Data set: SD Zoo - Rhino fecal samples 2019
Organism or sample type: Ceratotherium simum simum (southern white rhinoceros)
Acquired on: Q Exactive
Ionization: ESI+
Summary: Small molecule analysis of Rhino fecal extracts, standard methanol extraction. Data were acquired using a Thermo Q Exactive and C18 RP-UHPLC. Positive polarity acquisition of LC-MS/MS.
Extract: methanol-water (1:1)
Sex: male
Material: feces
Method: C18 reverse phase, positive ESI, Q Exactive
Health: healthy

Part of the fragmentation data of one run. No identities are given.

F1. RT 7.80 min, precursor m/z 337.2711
64.9777 -- 0.11
75.8886 -- 0.03
109.1003 -- 0.05
123.0411 -- 0.04
154.1195 -- 0.04
163.0729 -- 0.03
184.1309 -- 0.03
200.9526 -- 0.04
221.1141 -- 0.03
223.0935 -- 0.04
277.1430 -- 0.03
277.1765 -- 0.03
279.1205 -- 0.04
337.2712 -- 1.00

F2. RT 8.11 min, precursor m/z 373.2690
62.9822 -- 0.83
95.0857 -- 0.08
129.1582 -- 0.05
184.8705 -- 0.05
209.7811 -- 0.06
373.2693 -- 1.00

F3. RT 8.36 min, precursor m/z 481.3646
56.9701 -- 0.05
123.0415 -- 0.16
138.8306 -- 0.06
237.1098 -- 0.08
306.9081 -- 0.07
329.2423 -- 0.10
355.6868 -- 0.07
481.3675 -- 1.00

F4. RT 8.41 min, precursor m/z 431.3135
90.9768 -- 0.68
123.0418 -- 0.10
158.9641 -- 0.47
226.9520 -- 0.37
228.8498 -- 0.05
240.2263 -- 0.04
263.8868 -- 0.04
431.3106 -- 1.00

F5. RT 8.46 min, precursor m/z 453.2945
62.9822 -- 1.00
95.0861 -- 0.08
117.0562 -- 0.06
123.0410 -- 0.11
149.9666 -- 0.07
209.0785 -- 0.11
296.1702 -- 0.09
371.1317 -- 0.08
453.2942 -- 0.41

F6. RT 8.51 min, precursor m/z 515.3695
101.0558 -- 0.06
123.0416 -- 0.21
137.0570 -- 0.07
139.0721 -- 0.06
181.0838 -- 0.09
204.9437 -- 0.06
515.3696 -- 1.00

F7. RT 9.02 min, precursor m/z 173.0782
54.8905 -- 0.04
86.4167 -- 0.04
98.4125 -- 0.04
102.2442 -- 0.05
123.7080 -- 0.04
170.6924 -- 0.05
173.0787 -- 1.00

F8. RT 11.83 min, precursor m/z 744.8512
64.9778 -- 0.46
90.9767 -- 0.05
158.9639 -- 0.04
200.9522 -- 1.00
201.9551 -- 0.02
226.9513 -- 0.05
293.6844 -- 0.02
336.9270 -- 0.27
367.1834 -- 0.02
404.9146 -- 0.07
449.8162 -- 0.01
544.1890 -- 0.01
601.8414 -- 0.01

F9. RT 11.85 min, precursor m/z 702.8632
90.9767 -- 0.48
135.9771 -- 0.02
158.9642 -- 0.55
226.9517 -- 1.00
227.9545 -- 0.02
248.2791 -- 0.02
290.8802 -- 0.02
294.9393 -- 0.06
362.9257 -- 0.17
430.9133 -- 0.03
619.8433 -- 0.03

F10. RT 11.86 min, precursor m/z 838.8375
76.8890 -- 0.05
89.8674 -- 0.04
90.9767 -- 0.26
158.9641 -- 0.47
221.1361 -- 0.04
226.9513 -- 1.00
362.9267 -- 0.13
430.9155 -- 0.10
535.8531 -- 0.06

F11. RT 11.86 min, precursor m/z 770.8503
68.8860 -- 0.05
78.0736 -- 0.04
90.9768 -- 0.37
158.9641 -- 0.60
225.1675 -- 0.06
226.9518 -- 1.00
362.9269 -- 0.20
403.0931 -- 0.06
640.1544 -- 0.07

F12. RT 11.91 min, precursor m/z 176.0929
74.0217 -- 0.06
94.8999 -- 0.13
111.9684 -- 0.08
116.9716 -- 0.10
126.9556 -- 0.08
134.9540 -- 0.06
135.0669 -- 0.06
135.9265 -- 0.28
148.9770 -- 0.13
150.9725 -- 0.10
152.9388 -- 0.06
152.9643 -- 0.06
153.9371 -- 1.00
153.9805 -- 0.06
171.9471 -- 0.19
176.0930 -- 0.36
